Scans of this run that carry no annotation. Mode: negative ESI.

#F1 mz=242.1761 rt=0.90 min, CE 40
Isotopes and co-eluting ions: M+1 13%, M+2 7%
61.9883 / 6
133.8333 / 4
201.0710 / 28
202.0788 / 94
203.0871 / 100
225.1504 / 6
242.1767 / 13

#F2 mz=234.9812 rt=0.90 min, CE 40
59.0139 / 35
151.1026 / 3
168.9896 / 11
201.0721 / 30
202.0788 / 92
203.0872 / 100
234.9804 / 5

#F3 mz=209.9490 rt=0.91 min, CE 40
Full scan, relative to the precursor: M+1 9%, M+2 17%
61.9884 / 49
84.9907 / 9
112.0559 / 3
129.0067 / 3
201.0720 / 25
202.0788 / 100
203.0872 / 95
209.9493 / 13

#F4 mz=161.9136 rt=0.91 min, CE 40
50.0065 / 11
61.9884 / 21
113.1425 / 12
115.9209 / 100
117.9290 / 15

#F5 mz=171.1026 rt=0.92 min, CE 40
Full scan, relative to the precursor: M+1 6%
87.9553 / 75
89.9615 / 71
125.8931 / 75
171.1044 / 100

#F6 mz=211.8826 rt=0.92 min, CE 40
61.9885 / 12
63.9626 / 8
64.9704 / 13
126.9053 / 28
136.0435 / 3
141.0011 / 5
146.0970 / 4
148.1131 / 6
194.0653 / 3
201.0709 / 34
202.0788 / 98
203.0870 / 100
211.8835 / 4

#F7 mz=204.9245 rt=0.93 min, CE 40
61.9882 / 24
72.0623 / 4
119.9468 / 5
201.0718 / 39
202.0788 / 90
203.0540 / 3
203.0608 / 5
203.0869 / 100

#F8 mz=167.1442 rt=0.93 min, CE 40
60.7986 / 100

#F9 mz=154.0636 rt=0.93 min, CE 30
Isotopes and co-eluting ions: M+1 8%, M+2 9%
84.0930 / 100
154.0638 / 99

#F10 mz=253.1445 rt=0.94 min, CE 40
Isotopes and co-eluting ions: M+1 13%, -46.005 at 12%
201.0714 / 34
202.0555 / 7
202.0788 / 100
202.9791 / 4
203.0516 / 4
203.0873 / 94
209.1551 / 6
218.7506 / 4

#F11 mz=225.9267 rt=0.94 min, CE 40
61.9884 / 65
71.9687 / 3
201.0719 / 30
202.0555 / 7
202.0788 / 94
203.0871 / 100
225.9273 / 9

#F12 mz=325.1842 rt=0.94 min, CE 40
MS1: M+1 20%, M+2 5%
50.0704 / 4
86.0954 / 3
183.0127 / 27
201.0717 / 27
202.0788 / 100
203.0871 / 87
246.2251 / 3
298.7873 / 3
325.1848 / 61

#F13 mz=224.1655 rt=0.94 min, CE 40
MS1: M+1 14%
60.8942 / 3
61.9884 / 5
111.9760 / 3
150.9785 / 3
201.0721 / 30
202.0788 / 100
203.0874 / 87
224.1664 / 11

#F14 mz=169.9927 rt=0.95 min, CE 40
82.0523 / 81
92.0524 / 68
109.8878 / 76
134.8659 / 100

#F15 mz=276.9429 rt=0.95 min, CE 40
155.0397 / 4
176.9295 / 11
194.9394 / 6
201.0719 / 31
202.0788 / 100
203.0871 / 95

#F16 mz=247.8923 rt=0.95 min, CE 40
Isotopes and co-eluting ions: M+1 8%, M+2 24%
61.9885 / 20
102.1404 / 4
110.0996 / 4
173.7883 / 4
201.0721 / 27
202.0788 / 100
203.0869 / 100

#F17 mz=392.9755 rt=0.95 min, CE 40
61.9886 / 10
68.9364 / 4
100.9317 / 3
102.9216 / 3
142.1207 / 3
146.9665 / 5
201.0712 / 30
202.0788 / 93
202.9759 / 3
203.0870 / 100

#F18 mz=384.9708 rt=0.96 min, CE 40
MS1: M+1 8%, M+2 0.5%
182.1083 / 3
201.0722 / 24
202.0788 / 100
203.0870 / 88
275.9764 / 3
381.3803 / 4

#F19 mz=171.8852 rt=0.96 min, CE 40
61.9885 / 84
83.0252 / 38
118.0596 / 36
122.0822 / 30
125.8924 / 100

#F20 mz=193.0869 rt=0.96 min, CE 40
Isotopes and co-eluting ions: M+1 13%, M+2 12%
76.5606 / 42
77.4635 / 38
102.8176 / 38
114.2369 / 40
124.4896 / 35
146.8636 / 44
193.0874 / 100

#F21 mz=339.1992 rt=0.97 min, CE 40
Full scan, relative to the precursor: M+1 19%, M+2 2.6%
130.0987 / 4
183.0124 / 41
201.0710 / 29
202.0788 / 92
203.0871 / 100
339.1995 / 81

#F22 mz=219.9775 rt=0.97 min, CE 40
61.9885 / 34
201.0723 / 27
202.0788 / 97
203.0873 / 100

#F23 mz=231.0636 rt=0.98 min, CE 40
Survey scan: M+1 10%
58.0688 / 4
61.9886 / 8
149.0608 / 22
201.0717 / 34
202.0788 / 100
203.0870 / 94

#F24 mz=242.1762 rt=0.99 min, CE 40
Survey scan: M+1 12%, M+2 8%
61.9883 / 9
201.0713 / 39
202.0788 / 94
203.0870 / 100
225.1509 / 9
242.1760 / 17

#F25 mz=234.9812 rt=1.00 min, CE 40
59.0138 / 46
60.9745 / 4
79.9272 / 4
168.9892 / 15
201.0714 / 25
202.0556 / 7
202.0788 / 93
203.0867 / 100
234.9807 / 6

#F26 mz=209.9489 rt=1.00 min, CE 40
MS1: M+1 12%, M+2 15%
61.9883 / 47
71.1005 / 4
84.9907 / 16
201.0712 / 46
202.0788 / 100
203.0871 / 93
209.9496 / 12

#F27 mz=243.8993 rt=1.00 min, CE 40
61.9883 / 100
197.9060 / 16
201.0712 / 13
202.0788 / 41
203.0869 / 36
243.8991 / 14

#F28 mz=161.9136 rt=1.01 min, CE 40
61.9888 / 16
115.9210 / 100
117.9291 / 29
120.0316 / 15
161.9128 / 19

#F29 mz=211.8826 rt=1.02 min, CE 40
61.9886 / 14
63.9625 / 8
64.9704 / 13
126.9053 / 37
141.0014 / 9
148.1109 / 4
167.0390 / 4
201.0721 / 35
202.0788 / 97
203.0514 / 5
203.0872 / 100

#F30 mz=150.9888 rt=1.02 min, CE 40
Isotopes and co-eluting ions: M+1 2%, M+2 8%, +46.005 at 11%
74.9912 / 4
76.9703 / 6
80.4844 / 4
150.9889 / 100

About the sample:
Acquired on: Thermo Orbitrap Exploris 120
Study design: Intestinal epithelial cell-specific TIGAR knockout mice were compared with floxed control mice to test whether accumulation of 6-phosphogluconate and lactate seen in TIGAR-knockout cells is conserved in vivo. Colon tissue from three mice per genotype was analysed by untargeted metabolomics.
Preparation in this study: 25 mg colon homogenized in 80% methanol, extracted at -20°C, dried, reconstituted; HILIC (Atlantis BEH Z-HILIC) LC-MS on Orbitrap Exploris 120, negative ESI, m/z 70-1050; pooled QC.
Method: QC scan range m/z 150-400
Run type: pooled QC
Sample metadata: chromatography: HILIC; Atlantis Premier BEH Z-HILIC Column (2.1 × 100 mm, 1.7 μm); material: Colon
Project: Untargeted metabolomics of the colon tissues from TIGARf/f mice and TIGARf/fVil1-Cre mice
